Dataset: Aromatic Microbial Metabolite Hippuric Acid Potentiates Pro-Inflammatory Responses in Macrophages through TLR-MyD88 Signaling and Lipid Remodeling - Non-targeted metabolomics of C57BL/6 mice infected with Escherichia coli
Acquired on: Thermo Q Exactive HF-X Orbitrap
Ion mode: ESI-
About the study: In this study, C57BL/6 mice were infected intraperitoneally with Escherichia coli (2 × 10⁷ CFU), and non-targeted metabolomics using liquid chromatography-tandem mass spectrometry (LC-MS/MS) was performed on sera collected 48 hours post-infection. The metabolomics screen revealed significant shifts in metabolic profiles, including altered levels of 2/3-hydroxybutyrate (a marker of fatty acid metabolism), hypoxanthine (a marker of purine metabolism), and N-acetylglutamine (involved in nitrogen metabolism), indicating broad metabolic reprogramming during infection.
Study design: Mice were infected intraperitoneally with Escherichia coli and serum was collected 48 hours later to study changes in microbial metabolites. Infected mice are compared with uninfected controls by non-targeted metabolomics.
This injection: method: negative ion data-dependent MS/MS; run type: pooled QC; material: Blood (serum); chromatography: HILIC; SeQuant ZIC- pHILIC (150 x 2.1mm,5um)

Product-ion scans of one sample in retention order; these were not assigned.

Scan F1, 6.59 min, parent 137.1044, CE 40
strong (>30%): 99.9259
medium (5-30%): 82.9315 86.9635 137.1049

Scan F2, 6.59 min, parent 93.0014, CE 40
strong (>30%): 65.0396 74.9908 76.9876 93.0013
medium (5-30%): 73.0116

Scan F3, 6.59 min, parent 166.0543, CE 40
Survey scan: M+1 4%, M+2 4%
strong (>30%): 81.9532 153.0069
medium (5-30%): 81.9613 82.9607 132.8671
weak (<5%): 61.9272 68.9955 79.9571 123.0085 145.1874

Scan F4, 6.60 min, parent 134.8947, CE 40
strong (>30%): 134.8947
weak (<5%): 55.9532 76.9207 99.9257

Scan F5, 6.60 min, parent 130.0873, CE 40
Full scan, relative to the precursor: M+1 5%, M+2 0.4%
strong (>30%): 130.0874

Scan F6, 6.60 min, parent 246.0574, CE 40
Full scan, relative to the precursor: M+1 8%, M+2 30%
strong (>30%): 166.0545 184.0018 196.0649
medium (5-30%): 79.9573 100.9335 115.9208 157.1405 168.0506 198.0610 231.1685

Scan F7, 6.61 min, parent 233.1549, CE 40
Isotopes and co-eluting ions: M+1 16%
strong (>30%): 233.1550
medium (5-30%): 80.9169 151.0260 214.9138
weak (<5%): 78.9594 108.0202 188.8537

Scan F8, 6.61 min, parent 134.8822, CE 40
strong (>30%): 99.9258

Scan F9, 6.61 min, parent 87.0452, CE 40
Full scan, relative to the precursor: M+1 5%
strong (>30%): 87.0451
medium (5-30%): 78.9590
weak (<5%): 50.4502 55.4485 57.5586 77.2917

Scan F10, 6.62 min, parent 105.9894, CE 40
strong (>30%): 59.9963
medium (5-30%): 78.9590 105.9897
weak (<5%): 81.9255

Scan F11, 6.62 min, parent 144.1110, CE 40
strong (>30%): 99.9258 122.8431 144.1112

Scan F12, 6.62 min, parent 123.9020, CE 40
strong (>30%): 123.9022
medium (5-30%): 62.9640 112.0135

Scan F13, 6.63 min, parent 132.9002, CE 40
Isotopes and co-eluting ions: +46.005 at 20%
strong (>30%): 132.9002
weak (<5%): 61.0728 97.9314

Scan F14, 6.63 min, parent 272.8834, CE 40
strong (>30%): 116.9285 272.8836
medium (5-30%): 80.9168
weak (<5%): 61.9882 99.9255 236.8619 254.8723

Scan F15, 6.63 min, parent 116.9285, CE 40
strong (>30%): 100.9259
weak (<5%): 74.4726 83.2558 95.0143 110.0449

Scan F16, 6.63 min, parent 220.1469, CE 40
strong (>30%): 220.1472
medium (5-30%): 148.0531 205.1236
weak (<5%): 55.0362 55.0391 55.0443 55.0469 80.9746 121.0286 204.1162

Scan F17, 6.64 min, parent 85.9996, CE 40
strong (>30%): 85.9996
medium (5-30%): 56.4707

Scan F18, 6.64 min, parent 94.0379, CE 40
strong (>30%): 94.0379
medium (5-30%): 66.0348 76.9700
weak (<5%): 51.0536 66.0429

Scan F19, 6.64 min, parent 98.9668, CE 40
strong (>30%): 51.0325 54.5334 70.8676

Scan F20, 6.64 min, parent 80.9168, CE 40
strong (>30%): 80.9168
weak (<5%): 78.9590

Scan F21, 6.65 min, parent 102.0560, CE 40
strong (>30%): 73.0294 102.0559
medium (5-30%): 74.6608 75.8296 99.3776

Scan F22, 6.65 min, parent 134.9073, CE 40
strong (>30%): 99.9256

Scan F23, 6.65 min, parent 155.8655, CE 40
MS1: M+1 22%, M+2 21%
strong (>30%): 155.8657
weak (<5%): 101.8853 154.1790

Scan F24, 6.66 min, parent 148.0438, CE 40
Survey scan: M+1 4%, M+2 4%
strong (>30%): 69.0067 72.4441 121.3764

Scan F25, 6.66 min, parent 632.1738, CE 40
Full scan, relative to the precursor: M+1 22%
strong (>30%): 53.0650 120.9500 229.9711 304.2553 375.1623 376.9595 474.8587 506.7471 570.1729 602.1639

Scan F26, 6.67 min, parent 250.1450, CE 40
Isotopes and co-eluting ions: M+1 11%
strong (>30%): 250.1450
medium (5-30%): 109.9335 150.0186 178.0514 232.9402
weak (<5%): 60.9061 99.9254 114.9385 127.9308 179.0582 188.9508 206.9619 234.1135 235.1213

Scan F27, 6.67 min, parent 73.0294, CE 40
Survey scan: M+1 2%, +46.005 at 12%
strong (>30%): 73.0295
weak (<5%): 72.9932

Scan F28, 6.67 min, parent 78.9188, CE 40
strong (>30%): 78.9189
medium (5-30%): 78.9590
weak (<5%): 78.9666

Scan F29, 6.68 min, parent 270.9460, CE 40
strong (>30%): 78.9189 114.9341
weak (<5%): 95.9884 134.8949 243.2847

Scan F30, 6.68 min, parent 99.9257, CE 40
strong (>30%): 99.9258
weak (<5%): 56.7803 84.5356 86.7809

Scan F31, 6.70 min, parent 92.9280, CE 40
strong (>30%): 65.0396 74.9907 76.9875
medium (5-30%): 73.0116

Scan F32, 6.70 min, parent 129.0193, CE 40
strong (>30%): 53.9498 54.6645 116.5940

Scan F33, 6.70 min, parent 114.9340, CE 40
strong (>30%): 97.9313 114.9341
weak (<5%): 59.0066 65.0051 71.0503 84.0296 112.0266

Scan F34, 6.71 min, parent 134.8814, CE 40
strong (>30%): 99.9256
medium (5-30%): 58.0831

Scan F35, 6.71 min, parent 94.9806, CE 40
strong (>30%): 77.9696
weak (<5%): 76.9699 79.9572

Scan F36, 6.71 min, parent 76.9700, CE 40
strong (>30%): 76.9701
weak (<5%): 59.9672

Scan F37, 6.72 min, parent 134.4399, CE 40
strong (>30%): 99.9256
medium (5-30%): 128.0396 130.0591

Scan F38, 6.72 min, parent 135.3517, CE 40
strong (>30%): 50.5946 67.8012 79.6025 97.3917 99.9257

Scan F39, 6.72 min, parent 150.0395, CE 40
strong (>30%): 70.9451 108.0201

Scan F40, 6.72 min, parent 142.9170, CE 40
strong (>30%): 51.5593 63.4012 83.6577 99.6388

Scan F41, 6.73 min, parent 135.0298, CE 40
strong (>30%): 99.9260
medium (5-30%): 107.9684

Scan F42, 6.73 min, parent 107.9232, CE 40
strong (>30%): 99.9259
medium (5-30%): 100.9261
weak (<5%): 55.5791 61.0998 63.1606

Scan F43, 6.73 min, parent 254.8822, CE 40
strong (>30%): 80.9169
medium (5-30%): 78.9190
weak (<5%): 61.9882 113.0072 170.8775 184.0025 198.9542 236.8625

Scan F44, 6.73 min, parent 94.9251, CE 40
strong (>30%): 76.9701

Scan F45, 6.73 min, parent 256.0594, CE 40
strong (>30%): 80.9169
medium (5-30%): 61.9883 74.0245 116.9289 166.0553 194.0949 199.0359 212.8237 237.8694

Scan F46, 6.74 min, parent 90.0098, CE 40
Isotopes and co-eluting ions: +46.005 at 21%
strong (>30%): 90.0098
weak (<5%): 64.1002 66.7819 72.8370

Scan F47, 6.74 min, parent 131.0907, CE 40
strong (>30%): 55.7813 57.3627 131.0904

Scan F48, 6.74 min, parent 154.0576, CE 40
strong (>30%): 85.0045 127.0263 154.0579
medium (5-30%): 78.9590 88.0005 101.9626 105.0508

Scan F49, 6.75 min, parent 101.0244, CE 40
strong (>30%): 91.8829

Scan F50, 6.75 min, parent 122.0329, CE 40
strong (>30%): 51.0569 56.0056 56.9317 67.0831 70.9471 74.0624 74.9872 83.0270 83.9430 95.0877 97.0650 101.8488 113.8940 119.0510

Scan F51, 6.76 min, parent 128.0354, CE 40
strong (>30%): 128.0354
medium (5-30%): 69.4412 72.7646 76.1841 95.2969 118.1568

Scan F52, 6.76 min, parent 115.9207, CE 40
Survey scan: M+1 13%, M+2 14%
strong (>30%): 99.9259 115.9208
weak (<5%): 51.2873 51.9313 53.1070 57.1872 70.5877 87.3071 95.7795

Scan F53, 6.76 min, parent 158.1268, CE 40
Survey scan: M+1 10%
strong (>30%): 158.1270
weak (<5%): 55.6379 59.3776 66.2880 153.5395

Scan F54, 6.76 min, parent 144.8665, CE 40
strong (>30%): 144.8666
medium (5-30%): 59.9691 74.0427 89.0825 100.9261

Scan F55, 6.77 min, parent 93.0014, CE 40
strong (>30%): 65.0397 74.9908 76.9876
medium (5-30%): 73.0116

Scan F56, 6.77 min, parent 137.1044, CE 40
strong (>30%): 99.9258
medium (5-30%): 137.1048

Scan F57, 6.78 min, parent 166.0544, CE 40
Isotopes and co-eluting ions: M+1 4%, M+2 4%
strong (>30%): 68.9958 79.9574
medium (5-30%): 80.9567 132.8681 151.0073
weak (<5%): 80.9655 83.0139 123.0831

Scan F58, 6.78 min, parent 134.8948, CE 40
strong (>30%): 134.8948
medium (5-30%): 99.9260
weak (<5%): 51.9162 84.2840

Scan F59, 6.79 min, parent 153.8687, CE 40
strong (>30%): 153.8688
medium (5-30%): 127.0262
weak (<5%): 78.9589 85.0043 105.0509 118.9001

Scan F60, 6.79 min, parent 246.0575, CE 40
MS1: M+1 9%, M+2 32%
strong (>30%): 166.0545 196.0653
medium (5-30%): 79.9575 100.9337 115.9207 168.0503 184.0019 198.0618
weak (<5%): 57.0686 99.9252

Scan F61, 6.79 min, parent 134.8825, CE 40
strong (>30%): 99.9259

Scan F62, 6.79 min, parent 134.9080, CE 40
strong (>30%): 99.9260

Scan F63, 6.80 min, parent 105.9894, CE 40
strong (>30%): 59.9964 78.9592
medium (5-30%): 105.9896
weak (<5%): 61.9250

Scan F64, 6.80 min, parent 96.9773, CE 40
strong (>30%): 60.9927 78.9588 78.9668
medium (5-30%): 75.9193

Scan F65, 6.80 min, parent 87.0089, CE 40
strong (>30%): 78.9591 87.0087

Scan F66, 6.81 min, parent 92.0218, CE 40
strong (>30%): 75.9902
medium (5-30%): 59.9669 60.9667 74.9906 75.9944 92.0213

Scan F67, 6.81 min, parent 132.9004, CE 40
strong (>30%): 132.9003
weak (<5%): 97.0200 97.9314

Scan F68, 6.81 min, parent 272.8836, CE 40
strong (>30%): 116.9286 272.8837
medium (5-30%): 80.9169
weak (<5%): 61.9883 99.9260 236.8627 254.8733

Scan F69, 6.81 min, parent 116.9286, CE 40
strong (>30%): 100.9259
weak (<5%): 53.5495 56.2045 57.7046 58.6235 62.8065 91.9505 99.1791

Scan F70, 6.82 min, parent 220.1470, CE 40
strong (>30%): 220.1472
medium (5-30%): 148.0530 205.1235
weak (<5%): 55.0365 55.0388 55.0469 80.9746 177.1292 205.1456

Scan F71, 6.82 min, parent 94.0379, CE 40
strong (>30%): 94.0379
medium (5-30%): 76.9701
weak (<5%): 66.0349 66.0431 75.9897

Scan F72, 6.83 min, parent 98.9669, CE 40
strong (>30%): 58.2097 66.1131 67.0781 73.9899 97.0043

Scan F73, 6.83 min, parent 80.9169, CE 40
strong (>30%): 80.9169
medium (5-30%): 80.9652

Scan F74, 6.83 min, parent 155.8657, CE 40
strong (>30%): 155.8658
weak (<5%): 55.0711 65.9691 120.8974

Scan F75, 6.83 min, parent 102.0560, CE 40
strong (>30%): 73.0294 102.0561

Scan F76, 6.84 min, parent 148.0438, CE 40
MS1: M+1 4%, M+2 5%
strong (>30%): 53.3648 74.0234 87.6556 103.5715 146.4384

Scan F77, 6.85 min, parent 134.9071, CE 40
strong (>30%): 99.9257
medium (5-30%): 113.8803

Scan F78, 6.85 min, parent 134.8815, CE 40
strong (>30%): 99.9258

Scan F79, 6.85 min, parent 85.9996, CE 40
strong (>30%): 85.9996
medium (5-30%): 56.8804 75.9188 79.3305

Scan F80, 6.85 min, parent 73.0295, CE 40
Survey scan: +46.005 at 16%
strong (>30%): 73.0295
weak (<5%): 72.9932

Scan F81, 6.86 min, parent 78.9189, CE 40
strong (>30%): 78.9189
medium (5-30%): 78.9591
weak (<5%): 78.9667

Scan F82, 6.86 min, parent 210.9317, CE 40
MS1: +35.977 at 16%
strong (>30%): 152.9958
medium (5-30%): 69.0599 78.9590 99.9260 154.9471 167.1433 190.9469 195.1066

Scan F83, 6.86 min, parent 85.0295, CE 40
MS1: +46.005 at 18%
strong (>30%): 85.0294
medium (5-30%): 68.0152

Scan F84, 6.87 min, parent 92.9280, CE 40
strong (>30%): 65.0396 73.0116 74.9908 76.9875 92.9282

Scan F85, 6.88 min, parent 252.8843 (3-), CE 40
strong (>30%): 78.9189
medium (5-30%): 78.9589 174.8609 179.8918 196.8946 198.9545
weak (<5%): 164.9045 173.0577 178.8842 194.9060 216.9643 234.8714 234.9143 235.0103

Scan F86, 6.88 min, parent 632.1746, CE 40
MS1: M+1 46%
strong (>30%): 511.1558 570.1757 602.1628
medium (5-30%): 114.8378 185.0521 207.2543 253.0681

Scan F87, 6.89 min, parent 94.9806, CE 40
strong (>30%): 77.9696
weak (<5%): 76.8906 76.9700 79.9575

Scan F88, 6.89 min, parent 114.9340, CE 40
strong (>30%): 114.9341
medium (5-30%): 97.9313
weak (<5%): 92.0896 103.0491

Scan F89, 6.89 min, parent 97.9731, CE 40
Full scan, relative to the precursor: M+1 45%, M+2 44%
strong (>30%): 62.5820 72.3967 77.7830 95.4356

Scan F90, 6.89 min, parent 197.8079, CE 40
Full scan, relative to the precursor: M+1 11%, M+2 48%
strong (>30%): 160.8423 162.8393 197.8080
medium (5-30%): 81.9533 179.8923
weak (<5%): 78.9188 92.9273 117.9287 153.8689 160.8927

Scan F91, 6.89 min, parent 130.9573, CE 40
strong (>30%): 50.0159 112.9531
